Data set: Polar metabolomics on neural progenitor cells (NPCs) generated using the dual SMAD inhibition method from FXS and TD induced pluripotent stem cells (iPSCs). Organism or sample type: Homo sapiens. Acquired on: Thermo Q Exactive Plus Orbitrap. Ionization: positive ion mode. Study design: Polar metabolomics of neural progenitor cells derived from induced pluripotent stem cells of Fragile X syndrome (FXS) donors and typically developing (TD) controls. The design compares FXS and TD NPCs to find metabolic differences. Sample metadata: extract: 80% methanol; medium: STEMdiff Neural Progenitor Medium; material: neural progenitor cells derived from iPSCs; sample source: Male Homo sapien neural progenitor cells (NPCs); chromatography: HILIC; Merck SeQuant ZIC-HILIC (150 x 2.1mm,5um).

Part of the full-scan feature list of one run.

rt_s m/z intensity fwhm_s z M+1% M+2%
159 172.097 9.2e4 141 - - -
159 160.116 6.3e4 17 - - -
161 162.058 1.8e5 27 - - -
161 186.058 5.8e4 11 - - -
162 281.207 9.3e4 37 - - -
162 153.102 6.5e4 17 - - -
162 193.108 6.1e4 23 - - -
164 178.035 7.2e4 53 - - -
164 112.076 6.1e4 27 - - -
164 101.116 6.1e4 16 - - -
164 211.133 5.0e4 14 - - -
165 281.116 1.8e5 33 - - -
165 161.111 7.2e4 27 - - -
165 365.207 6.1e4 13 - - -
165 133.097 5.7e4 17 - - -
167 91.055 2.6e5 56 - - -
167 83.082 1.1e5 27 - - -
167 488.394 1.0e5 159 - - -
167 132.077 8.7e4 9 - - -
167 352.248 5.4e4 17 - - -
168 285.094 7.9e4 31 - - -
168 138.091 7.7e4 14 - - -
168 175.090 5.8e4 13 - - -
168 99.067 5.7e4 10 - - -
168 123.081 5.7e4 64 - - -
168 178.098 4.9e4 7 - - -
170 151.096 4.4e5 20 - - -
170 171.185 1.3e5 29 - - -
170 168.123 1.0e5 19 - - -
170 110.060 9.8e4 97 - - -
170 140.071 5.5e4 14 - - -
171 143.081 1.6e5 29 - - -
171 280.162 8.8e4 154 - - -
172 91.054 2.6e5 30 - - -
172 332.310 2.2e5 30 - - -
172 240.268 8.4e4 37 - - -
172 206.139 6.2e4 9 - - -
172 132.121 5.8e4 16 - - -
172 98.097 5.5e4 6 - - -
172 174.112 5.3e4 20 - - -
174 179.064 2.1e5 191 - - -
174 332.304 9.1e4 11 - - -
175 332.315 2.2e5 19 - - -
175 522.597 9.0e4 123 - - -
175 332.298 5.5e4 11 - - -
175 269.211 5.4e4 7 - - -
177 235.111 3.7e5 46 - - -
177 130.086 2.8e5 124 - - -
177 231.206 1.4e5 31 - - -
177 146.063 1.2e5 27 - - -
177 212.032 6.8e4 13 - - -
178 174.022 1.4e5 20 - - -
178 312.167 9.5e4 173 - - -
178 118.123 9.4e4 72 - - -
178 232.076 8.0e4 23 - - -
178 155.081 6.6e4 17 - - -
178 408.272 5.3e4 17 - - -
180 279.101 1.1e5 170 - - -
180 130.050 7.8e4 84 - - -
180 117.066 7.0e4 16 - - -
180 93.041 6.7e4 30 - - -
180 192.102 6.7e4 9 - - -
180 200.201 6.6e4 77 - - -
180 133.032 6.4e4 16 - - -
180 121.076 5.4e4 10 - - -
181 150.058 1.8e5 29 - - -
181 362.211 1.1e5 50 - - -
181 96.045 1.1e5 171 - - -
181 264.195 5.7e4 14 - - -
181 155.107 5.1e4 17 - - -
181 198.112 5.0e4 24 - - -
182 516.427 1.4e5 107 - - -
182 185.111 9.3e4 107 - - -
182 104.053 9.2e4 30 - - -
182 195.005 5.4e4 9 - - -
182 150.027 5.3e4 14 - - -
184 174.058 1.5e5 27 - - -
184 398.266 7.8e4 9 - - -
185 102.092 4.6e5 164 - - -
185 330.315 3.9e5 13 1 19 -
185 318.279 3.5e5 20 - - -
185 532.439 2.1e5 184 - - -
185 231.120 2.1e5 17 - - -
185 261.131 1.9e5 10 - - -
185 217.104 1.8e5 11 - - -
185 71.074 1.7e5 11 - - -
185 346.310 1.6e5 27 - - -
185 388.254 1.2e5 20 - - -
185 137.071 1.1e5 170 - - -
185 302.284 1.1e5 70 - - -
185 663.453 1.1e5 174 - - -
185 150.066 9.8e4 123 - - -
185 513.319 9.5e4 11 - - -
185 300.201 9.3e4 34 - - -
185 365.157 8.6e4 13 - - -
185 331.209 8.3e4 20 - - -
185 531.407 8.2e4 146 - - -
185 151.087 8.0e4 66 - - -
185 225.196 7.7e4 77 - - -
185 150.077 6.6e4 34 - - -
185 251.089 6.3e4 30 - - -
187 355.063 5.1e5 14 1 19 -
187 202.180 4.1e5 39 - - -
187 168.069 3.9e5 6 - - -
187 502.498 3.2e5 11 - - -
187 242.284 3.0e5 11 - - -
187 368.425 1.2e5 96 - - -
187 277.104 7.9e4 73 - - -
187 388.393 6.8e4 10 - - -
187 256.263 6.5e4 83 - - -
187 235.080 6.3e4 37 - - -
187 226.180 5.8e4 77 - - -
187 113.091 5.7e4 14 - - -
187 165.091 5.6e4 53 - - -
188 127.050 2.0e5 21 - - -
188 89.071 1.5e5 170 - - -
188 352.248 7.9e4 70 - - -
188 176.143 7.0e4 10 - - -
188 212.237 5.2e4 9 - - -
188 163.086 4.6e4 9 - - -
190 269.099 2.6e5 187 - - -
190 81.018 9.7e4 14 - - -
190 319.283 7.2e4 19 - - -
190 171.138 6.5e4 33 - - -
190 494.565 5.7e4 19 - - -
190 181.108 5.2e4 16 - - -
191 362.290 5.5e5 24 - - -
191 192.138 2.6e5 188 - - -
191 409.183 1.1e5 102 - - -
191 227.125 9.3e4 43 - - -
191 283.175 8.6e4 33 - - -
191 349.329 8.0e4 24 - - -
191 124.052 7.1e4 19 - - -
191 349.183 7.0e4 27 - - -
191 286.310 5.7e4 32 - - -
191 164.107 5.4e4 13 - - -
192 326.378 6.3e4 24 - - -
192 209.154 5.2e4 10 - - -
194 73.085 7.6e4 66 - - -
194 399.235 4.5e4 9 - - -
195 188.128 3.2e5 26 - - -
195 279.093 2.6e5 24 - - -
195 149.074 2.2e5 23 - - -
195 210.196 1.4e5 77 - - -
195 243.185 1.2e5 20 - - -
195 152.107 9.2e4 39 - - -
195 216.158 7.3e4 74 - - -
195 204.087 7.1e4 22 - - -
195 213.138 6.8e4 22 - - -
195 162.102 6.7e4 16 - - -
195 136.076 6.3e4 23 - - -
195 232.169 5.2e4 9 - - -
195 198.128 5.2e4 19 - - -
195 168.123 4.5e4 13 - - -
197 124.112 1.6e5 30 - - -
197 363.293 1.2e5 26 - - -
197 271.319 7.6e4 16 - - -
197 285.094 7.2e4 32 - - -
197 74.080 6.6e4 30 - - -
197 244.097 4.8e4 20 - - -
198 167.093 4.6e5 17 - - -
198 125.096 1.0e5 23 - - -
198 160.097 8.5e4 62 - - -
198 206.067 7.3e4 156 - - -
198 560.470 7.2e4 72 - - -
198 210.110 6.9e4 24 - - -
198 270.103 5.8e4 23 - - -
200 348.326 3.4e5 26 - - -
200 142.123 2.9e5 30 - - -
200 176.164 1.9e5 17 - - -
200 130.032 8.2e4 43 - - -
200 206.048 6.1e4 7 - - -
200 85.011 5.6e4 16 - - -
202 250.093 4.1e5 17 1 11 -
202 170.092 1.9e5 29 - - -
202 153.091 1.0e5 32 - - -
202 133.097 5.1e4 24 - - -
204 233.185 6.8e4 26 - - -
204 97.992 5.8e4 56 - - -
204 326.207 4.5e4 10 - - -
204 267.159 4.3e4 13 - - -
205 171.120 9.9e4 26 - - -
205 111.044 6.0e4 50 - - -
205 808.582 4.8e4 14 - - -
205 212.085 4.5e4 13 - - -
205 810.598 4.1e4 14 - - -
207 148.097 9.9e4 42 - - -
207 203.139 9.3e4 36 - - -
207 116.062 4.1e4 13 - - -
208 169.097 2.5e5 17 - - -
208 197.103 5.2e4 13 - - -
208 161.092 4.8e4 14 - - -
208 188.107 4.3e4 9 - - -
208 253.128 4.1e4 11 - - -
210 221.095 1.9e5 30 - - -
210 222.043 5.7e4 13 - - -
210 158.173 5.4e4 22 - - -
210 129.055 5.2e4 14 - - -
210 664.457 5.0e4 24 - - -
210 790.621 4.6e4 7 - - -
210 147.101 4.4e4 10 - - -
210 213.094 3.8e4 9 - - -
211 247.173 1.5e5 23 - - -
211 177.077 5.9e4 16 - - -
211 606.369 5.8e4 13 - - -
211 142.097 5.1e4 19 - - -
211 94.045 4.8e4 7 - - -
211 278.202 4.4e4 11 - - -
211 168.102 4.3e4 17 - - -
211 105.070 3.7e4 14 - - -
212 153.066 8.1e4 47 - - -
212 672.910 5.4e4 19 - - -
212 236.149 4.5e4 17 - - -
214 147.076 5.9e4 42 - - -
214 327.078 4.4e4 20 - - -
214 171.157 3.6e4 17 - - -
215 157.170 4.6e5 36 - - -
215 139.050 1.5e5 24 - - -
215 106.087 1.2e5 17 - - -
215 105.074 5.7e4 54 - - -
215 147.080 4.3e4 10 - - -
217 134.081 2.2e5 16 - - -
217 122.060 6.7e4 36 - - -
217 107.071 4.5e4 10 - - -
217 168.138 4.2e4 7 - - -
218 233.149 5.5e4 9 - - -
218 208.133 4.2e4 16 - - -
220 197.165 2.0e5 39 - - -
220 121.040 1.4e5 17 - - -
220 88.048 8.6e4 97 - - -
220 192.102 6.4e4 57 - - -
220 183.095 5.1e4 10 - - -
220 388.253 4.6e4 24 - - -
221 146.027 4.1e5 21 - - -
221 315.272 1.3e5 177 - - -
221 244.154 1.0e5 26 - - -
221 377.229 6.4e4 63 - - -
221 137.065 4.5e4 19 - - -
221 198.112 4.4e4 6 - - -
222 134.060 3.4e5 16 - - -
222 196.077 2.8e5 13 - - -
222 109.032 2.7e5 14 - - -
222 274.055 2.0e5 16 - - -
222 232.075 8.8e4 56 - - -
222 150.027 5.6e4 32 - - -
222 93.041 5.3e4 24 - - -
222 680.479 4.8e4 21 - - -
222 416.373 4.5e4 11 - - -
222 185.092 3.7e4 13 - - -
222 174.149 3.7e4 10 - - -
224 137.046 1.7e5 19 - - -
224 136.112 8.0e4 86 - - -
224 148.090 5.9e4 21 - - -
224 154.061 5.8e4 29 - - -
224 283.175 4.7e4 11 - - -
225 214.253 1.7e5 104 - - -
225 124.076 1.4e5 26 - - -
225 273.070 1.3e5 19 - - -
225 195.081 8.5e4 11 - - -
225 171.078 7.9e4 11 - - -
225 273.058 6.0e4 11 - - -
225 130.123 5.0e4 11 - - -
225 494.566 4.9e4 27 - - -
228 272.078 3.4e5 20 - - -
228 398.232 2.0e5 187 - - -
228 267.159 4.7e4 16 - - -
230 229.154 1.0e5 97 - - -
230 515.412 9.3e4 124 - - -
230 209.102 5.9e4 21 - - -
230 448.290 5.7e4 40 - - -
230 187.097 4.9e4 24 - - -
230 316.188 4.6e4 23 - - -
230 78.956 4.5e4 16 - - -
230 244.932 4.3e4 16 - - -
230 205.108 4.0e4 19 - - -
231 169.134 4.2e5 43 - - -
231 172.112 3.6e5 77 - - -
231 228.232 2.2e5 190 - - -
231 200.143 2.1e5 74 - - -
231 125.107 1.8e5 92 - - -
231 234.185 1.2e5 112 - - -
231 185.128 1.1e5 42 - - -
231 204.051 8.8e4 21 - - -
231 128.143 8.7e4 164 - - -
231 339.264 8.4e4 39 - - -
231 146.154 7.9e4 76 - - -
231 285.094 6.7e4 26 - - -
231 198.128 6.5e4 21 - - -
231 205.086 6.2e4 46 - - -
231 126.128 5.3e4 14 - - -
231 188.107 5.0e4 9 - - -
231 283.103 5.0e4 11 - - -
231 165.102 4.9e4 11 - - -
231 113.060 4.7e4 26 - - -
231 213.123 3.9e4 19 - - -
233 151.061 9.3e4 20 - - -
233 198.112 5.9e4 9 - - -
233 129.055 5.4e4 40 - - -
233 322.910 4.9e4 17 - - -
233 245.149 4.4e4 20 - - -
234 238.180 1.0e5 163 - - -
234 312.130 9.2e4 16 - - -
234 167.082 6.7e4 46 - - -
234 269.211 5.9e4 27 - - -
234 116.062 5.8e4 14 - - -
234 99.075 5.0e4 33 - - -
234 160.097 4.8e4 20 - - -
234 107.071 3.9e4 14 - - -
234 428.275 3.7e4 14 - - -
235 250.086 3.2e5 157 1 18 -
235 219.080 1.7e5 23 - - -
235 233.078 8.7e4 73 - - -
235 365.207 6.0e4 64 - - -
235 85.029 5.0e4 21 - - -
237 407.269 2.0e5 87 1 32 -
237 156.102 1.4e5 26 - - -
237 218.211 1.3e5 36 - - -
237 189.123 8.8e4 37 - - -
237 277.128 4.8e4 36 - - -
237 231.149 4.3e4 14 - - -
240 193.095 9.3e4 97 - - -
240 275.175 4.6e4 27 - - -
240 197.128 4.3e4 16 - - -
241 144.927 2.1e5 66 - - -
241 114.128 1.2e5 124 - - -
241 94.066 1.1e5 112 - - -
241 269.161 8.3e4 33 - - -
241 234.159 7.0e4 20 - - -
241 300.201 6.3e4 21 - - -
241 177.077 6.3e4 21 - - -
241 184.073 5.5e4 11 - - -
241 150.091 5.2e4 11 - - -
241 165.091 4.9e4 31 - - -
243 150.112 1.8e5 23 - - -
243 141.051 5.9e4 59 - - -
243 136.076 5.8e4 50 - - -
243 76.076 4.5e4 9 - - -
244 199.169 6.1e4 57 - - -
244 125.038 6.0e4 44 - - -
244 123.081 4.5e4 11 - - -
244 175.131 4.4e4 13 - - -
245 268.104 3.2e5 17 - - -
245 139.075 7.0e4 7 - - -
245 264.195 6.1e4 24 - - -
245 326.378 5.9e4 17 - - -
245 189.113 5.4e4 36 - - -
247 172.043 2.2e5 34 - - -
247 306.072 1.3e5 26 - - -
247 181.108 6.7e4 42 - - -
247 232.169 5.4e4 40 - - -
247 186.112 4.6e4 10 - - -
247 235.080 4.3e4 16 - - -
248 380.221 8.2e4 20 - - -
248 99.067 7.3e4 27 - - -
248 267.159 6.6e4 26 - - -
248 137.107 6.5e4 50 - - -
248 186.008 5.1e4 21 - - -
248 194.154 4.9e4 9 - - -
248 272.222 4.9e4 13 - - -
250 288.253 2.1e5 28 - - -
250 222.083 1.9e5 7 - - -
250 201.196 1.8e5 41 - - -
250 554.237 7.4e4 20 - - -
250 208.133 6.1e4 29 - - -
250 115.050 4.5e4 46 - - -
250 130.123 3.8e4 20 - - -
251 261.075 2.4e5 23 - - -
251 222.098 1.6e5 18 - - -
251 83.085 1.2e5 17 - - -
251 321.220 1.0e5 18 - - -
251 509.170 9.9e4 13 - - -
251 167.118 6.6e4 83 - - -
251 169.097 5.9e4 14 - - -
251 286.237 5.8e4 79 - - -
251 236.149 4.7e4 19 - - -
251 362.290 4.5e4 10 - - -
253 99.056 3.6e5 131 - - -
253 481.180 2.2e5 18 1 23 -
253 100.051 2.1e5 141 - - -
253 708.296 1.2e5 11 - - -
253 307.106 9.8e4 17 - - -
253 923.397 6.9e4 6 - - -
253 142.033 6.8e4 13 - - -
253 295.168 4.7e4 10 - - -
254 433.203 4.7e5 16 1 19 -
254 285.124 3.4e5 23 - - -
254 295.205 2.6e5 17 - - -
254 455.185 2.5e5 23 - - -
254 487.188 1.9e5 17 - - -
254 262.069 1.8e5 24 - - -
254 709.390 1.7e5 10 1 35 -
254 684.306 1.2e5 9 - - -
254 902.467 1.1e5 11 - - -
254 85.040 1.0e5 136 - - -
254 383.217 1.0e5 163 - - -
254 533.442 9.7e4 121 - - -
254 142.159 9.4e4 157 - - -
254 203.103 8.5e4 17 - - -
254 283.168 6.7e4 14 - - -
255 664.332 5.2e5 13 1 33 20
